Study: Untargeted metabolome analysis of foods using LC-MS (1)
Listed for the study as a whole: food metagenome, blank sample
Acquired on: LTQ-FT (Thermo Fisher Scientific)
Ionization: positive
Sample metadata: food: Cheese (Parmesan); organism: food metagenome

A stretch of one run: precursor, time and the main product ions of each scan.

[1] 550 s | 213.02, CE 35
126.940; 5 / 142.878; 9
145.011; 11 / 149.154; 27
153.820; 88 / 154.936; 10
176.970; 52 / 184.095; 17
185.044; 11 / 189.945; 15
195.108; 100 / 196.040; 20
203.871; 46 / 205.242; 64

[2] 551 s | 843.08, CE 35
447.478; 17 / 473.338; 46
524.730; 43 / 680.477; 15
770.075; 100 / 771.876; 19
788.650; 38 / 819.592; 68

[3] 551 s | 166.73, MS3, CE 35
122.969; 5 / 125.788; 100

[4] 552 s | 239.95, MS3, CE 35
198.951; 100 / 216.842; 12

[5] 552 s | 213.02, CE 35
87.908; 6 / 130.939; 7
149.134; 12 / 152.992; 6
154.047; 6 / 167.975; 19
172.221; 11 / 177.167; 7
185.124; 18 / 195.044; 100
195.947; 29 / 198.967; 24
201.085; 86 / 205.210; 58

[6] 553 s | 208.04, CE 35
86.989; 5 / 133.079; 2
141.012; 11 / 146.064; 10
162.048; 6 / 163.072; 4
177.134; 27 / 180.156; 5
184.816; 11 / 185.778; 52
190.059; 37 / 198.906; 100

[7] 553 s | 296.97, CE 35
182.937; 27 / 250.849; 59
253.233; 7 / 265.086; 9
265.815; 7 / 268.269; 12
269.160; 8 / 279.054; 100
281.057; 38 / 283.346; 53
287.228; 12 / 288.312; 21
289.210; 15 / 295.087; 16

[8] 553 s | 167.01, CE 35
125.835; 100

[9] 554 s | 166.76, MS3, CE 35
125.858; 100 / 149.165; 20

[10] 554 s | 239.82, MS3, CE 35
198.953; 100 / 216.791; 11

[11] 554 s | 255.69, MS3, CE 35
198.193; 3 / 214.877; 100
232.613; 14

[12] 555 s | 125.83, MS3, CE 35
84.805; 100

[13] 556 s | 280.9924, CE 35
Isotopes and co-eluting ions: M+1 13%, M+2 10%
239.774; 100 / 257.349; 4

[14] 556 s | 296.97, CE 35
201.000; 2 / 251.189; 5
253.129; 2 / 255.216; 8
255.844; 100 / 273.741; 13
279.152; 3 / 283.239; 5

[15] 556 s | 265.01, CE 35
223.975; 100 / 241.833; 11

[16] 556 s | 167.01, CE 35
125.845; 100 / 143.754; 2

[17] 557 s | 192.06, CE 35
140.109; 37 / 146.154; 18
148.115; 37 / 150.040; 16
155.993; 49 / 171.140; 100
171.989; 47 / 174.203; 33
176.890; 25 / 180.952; 93
184.147; 99

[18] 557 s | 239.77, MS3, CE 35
198.962; 100 / 216.710; 16

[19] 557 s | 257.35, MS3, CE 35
148.964; 31 / 198.728; 62
206.180; 87 / 243.221; 100

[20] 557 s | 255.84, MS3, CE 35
203.637; 3 / 214.923; 100
232.676; 3

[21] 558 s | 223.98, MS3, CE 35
182.928; 100 / 200.907; 25

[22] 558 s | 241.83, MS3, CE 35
223.919; 100

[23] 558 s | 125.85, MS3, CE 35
84.755; 100

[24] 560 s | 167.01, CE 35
70.043; 5 / 101.938; 16
111.868; 6 / 136.851; 35
137.924; 6 / 147.996; 3
148.986; 18 / 155.125; 49
157.994; 100 / 158.823; 5

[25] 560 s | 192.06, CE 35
119.947; 68 / 128.935; 41
145.996; 35 / 156.045; 100

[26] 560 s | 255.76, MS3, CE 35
209.993; 3 / 214.975; 100
232.931; 8 / 238.215; 5

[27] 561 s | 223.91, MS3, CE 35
182.967; 100 / 200.839; 24

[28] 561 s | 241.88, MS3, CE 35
219.160; 12 / 223.918; 100

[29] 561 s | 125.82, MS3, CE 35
84.842; 100

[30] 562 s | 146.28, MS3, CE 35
82.928; 92 / 124.397; 83
125.549; 100 / 134.511; 46

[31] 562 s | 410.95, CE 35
280.804; 3 / 282.919; 3
297.160; 26 / 298.196; 5
314.772; 3 / 339.128; 3
353.662; 5 / 365.240; 100
365.911; 7 / 367.137; 9
378.868; 4 / 383.217; 15
387.923; 4 / 393.269; 21

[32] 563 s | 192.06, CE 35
95.020; 12 / 111.089; 19
135.925; 6 / 147.919; 28
156.106; 100 / 157.076; 26
164.060; 52 / 171.892; 76
174.022; 23 / 183.162; 32

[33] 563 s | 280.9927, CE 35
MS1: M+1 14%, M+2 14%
180.060; 37 / 181.133; 19
225.280; 35 / 226.101; 21
236.175; 42 / 237.128; 49
241.749; 100 / 244.210; 38
249.159; 33 / 251.976; 20
257.091; 19 / 264.203; 100
266.248; 35 / 275.173; 37

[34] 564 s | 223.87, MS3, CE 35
182.965; 100 / 200.891; 25

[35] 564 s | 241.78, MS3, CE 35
223.877; 100

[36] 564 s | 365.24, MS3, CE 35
237.019; 7 / 239.058; 18
248.829; 9 / 254.851; 8
265.014; 27 / 267.202; 16
272.028; 15 / 282.015; 7
283.158; 24 / 320.174; 64
337.177; 10 / 347.219; 100
348.179; 38 / 352.237; 8

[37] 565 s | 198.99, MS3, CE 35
84.854; 30 / 154.952; 100
171.189; 43 / 189.177; 7

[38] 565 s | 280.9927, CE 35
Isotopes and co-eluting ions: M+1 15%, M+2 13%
170.936; 19 / 180.085; 25
181.913; 16 / 226.121; 30
237.073; 100 / 239.064; 17
241.034; 32 / 241.959; 52
252.893; 45 / 254.824; 17
257.268; 27 / 260.712; 40
264.938; 62 / 268.219; 95

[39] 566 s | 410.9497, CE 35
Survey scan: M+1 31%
296.336; 5 / 296.964; 53
298.020; 6 / 320.193; 3
339.222; 5 / 348.138; 4
354.907; 4 / 356.917; 4
365.189; 100 / 366.816; 3
383.089; 8 / 388.364; 8
393.252; 26 / 397.282; 4

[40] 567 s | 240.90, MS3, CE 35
171.094; 2 / 192.856; 5
197.105; 5 / 199.074; 24
199.964; 100 / 217.727; 11

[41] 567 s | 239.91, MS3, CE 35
231.449; 100

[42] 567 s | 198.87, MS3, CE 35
84.996; 24 / 154.849; 100
170.971; 46

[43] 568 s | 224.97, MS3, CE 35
180.866; 2 / 183.086; 10
183.971; 100 / 201.847; 16

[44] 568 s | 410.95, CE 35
265.094; 3 / 297.142; 49
314.720; 8 / 339.034; 3
347.329; 7 / 348.359; 6
365.221; 100 / 367.316; 2
383.182; 6 / 387.857; 8
393.150; 20

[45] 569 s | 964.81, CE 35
567.803; 18 / 588.875; 7
703.784; 13 / 704.787; 16
718.706; 43 / 719.796; 14
720.585; 8 / 809.877; 8
834.658; 14 / 848.753; 100
850.177; 46 / 850.915; 41
939.207; 24 / 949.131; 32

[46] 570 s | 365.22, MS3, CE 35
222.222; 3 / 237.152; 14
240.201; 7 / 265.097; 28
266.958; 4 / 319.418; 14
320.293; 21 / 330.325; 7
337.878; 7 / 347.229; 100
348.238; 38

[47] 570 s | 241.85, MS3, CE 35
182.930; 81 / 195.877; 87
200.888; 100 / 214.008; 4
218.899; 2 / 224.026; 18
231.358; 14

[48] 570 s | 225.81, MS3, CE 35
184.956; 100 / 202.812; 24
220.924; 3

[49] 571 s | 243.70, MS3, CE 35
153.006; 5 / 226.081; 12
229.156; 100

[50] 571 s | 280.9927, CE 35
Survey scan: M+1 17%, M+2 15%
161.062; 6 / 180.132; 39
225.144; 8 / 227.042; 5
235.095; 5 / 236.112; 29
238.205; 6 / 240.916; 51
253.851; 22 / 261.036; 5
261.973; 7 / 263.769; 45
266.030; 11 / 272.768; 100

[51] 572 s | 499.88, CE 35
369.253; 39 / 370.002; 96
371.015; 49 / 384.940; 100
387.220; 38 / 388.360; 52
424.973; 18 / 453.182; 34
471.888; 86 / 472.804; 40
481.305; 23 / 482.330; 26
486.169; 27 / 490.857; 23

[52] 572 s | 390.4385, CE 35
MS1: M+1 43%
276.882; 30 / 317.072; 29
328.773; 24 / 331.092; 86
344.051; 100 / 345.122; 52
347.061; 37 / 349.094; 44
362.018; 25 / 362.996; 36
367.149; 59 / 367.915; 25
368.685; 38 / 373.143; 57

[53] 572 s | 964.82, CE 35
676.083; 11 / 704.969; 72
718.941; 14 / 720.034; 30
832.827; 11 / 834.619; 72
847.690; 20 / 848.877; 86
849.915; 45 / 850.802; 100
929.470; 26 / 938.936; 50
947.080; 29 / 948.739; 8

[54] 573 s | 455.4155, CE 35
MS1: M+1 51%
326.039; 23 / 341.006; 100
341.973; 52 / 358.805; 17
359.746; 14 / 379.220; 19
381.074; 17 / 408.931; 61
410.404; 27 / 428.144; 13
434.801; 18 / 435.445; 15
438.227; 33 / 441.427; 15

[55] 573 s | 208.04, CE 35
122.068; 13 / 124.006; 39
162.124; 23 / 178.073; 68
191.218; 100

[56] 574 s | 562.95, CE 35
419.420; 7 / 446.142; 17
446.976; 60 / 448.175; 36
448.972; 100 / 482.756; 9
490.301; 8 / 516.031; 10
517.012; 45 / 534.887; 16
539.641; 26 / 540.691; 15
544.278; 15 / 553.911; 8

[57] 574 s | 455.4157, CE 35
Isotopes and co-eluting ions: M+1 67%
240.119; 19 / 339.058; 49
341.049; 100 / 341.932; 18
358.795; 17 / 382.221; 15
384.798; 20 / 395.104; 14
409.179; 42 / 426.844; 22
428.020; 16 / 432.227; 17
438.165; 46 / 438.959; 12

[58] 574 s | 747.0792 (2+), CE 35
345.956; 44 / 447.006; 35
632.882; 44 / 659.794; 84
672.759; 30 / 700.254; 29
703.814; 24 / 710.544; 24
718.691; 53 / 723.851; 100
725.587; 36 / 728.762; 46
788.659; 23 / 848.935; 31

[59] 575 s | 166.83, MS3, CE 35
104.537; 4 / 125.812; 100
159.502; 29

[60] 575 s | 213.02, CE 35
166.842; 100
